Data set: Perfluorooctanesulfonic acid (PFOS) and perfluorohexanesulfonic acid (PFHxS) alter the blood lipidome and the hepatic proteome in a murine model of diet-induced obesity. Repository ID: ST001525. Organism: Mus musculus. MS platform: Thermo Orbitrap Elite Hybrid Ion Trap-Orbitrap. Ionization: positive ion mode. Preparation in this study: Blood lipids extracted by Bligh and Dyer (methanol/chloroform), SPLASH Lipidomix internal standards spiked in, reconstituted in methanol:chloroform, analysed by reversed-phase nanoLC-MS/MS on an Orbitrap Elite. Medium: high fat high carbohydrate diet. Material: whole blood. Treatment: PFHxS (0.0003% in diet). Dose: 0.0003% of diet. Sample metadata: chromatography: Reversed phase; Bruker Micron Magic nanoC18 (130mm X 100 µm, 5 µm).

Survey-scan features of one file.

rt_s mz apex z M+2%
1516 630.860 5.7e4 2 -
1516 628.383 5.0e4 2 -
1531 633.369 2.3e5 2 -
1531 641.883 1.5e5 2 -
1531 644.360 6.3e4 2 -
1531 650.396 4.2e4 2 -
1531 652.874 4.1e4 2 -
1545 655.382 1.8e5 2 -
1545 663.896 1.3e5 2 -
1545 666.373 4.8e4 2 -
1545 672.409 3.9e4 2 -
1561 677.395 1.1e5 2 -
1561 685.909 6.2e4 2 -
1575 699.408 6.1e4 2 -
1575 707.922 3.8e4 2 -
1695 519.139 8.4e4 1 23
1771 462.147 5.0e4 1 -
1955 610.184 3.6e4 - -
1963 536.165 7.4e4 - -
1994 467.102 6.9e4 1 16
2013 393.298 3.7e4 - -
2028 359.028 1.2e5 1 15
2028 415.051 5.9e4 1 12
2040 457.129 1.6e5 1 2
2053 389.112 4.1e4 1 12
2053 463.131 4.0e4 1 13
2059 412.095 4.2e5 - -
2079 411.094 1.2e6 - -
2079 413.091 2.4e5 1 -
2079 415.051 5.6e4 - -
2091 427.186 3.5e5 1 2
2091 405.204 2.6e5 1 1
2105 415.051 6.8e4 1 11
2113 355.262 5.8e4 1 -
2159 376.259 5.4e6 1 3
2159 398.241 2.4e6 1 2
2159 393.286 9.1e4 1 -
2180 355.070 2.3e6 - -
2189 513.230 9.4e4 1 -
2197 387.194 1.6e6 1 2
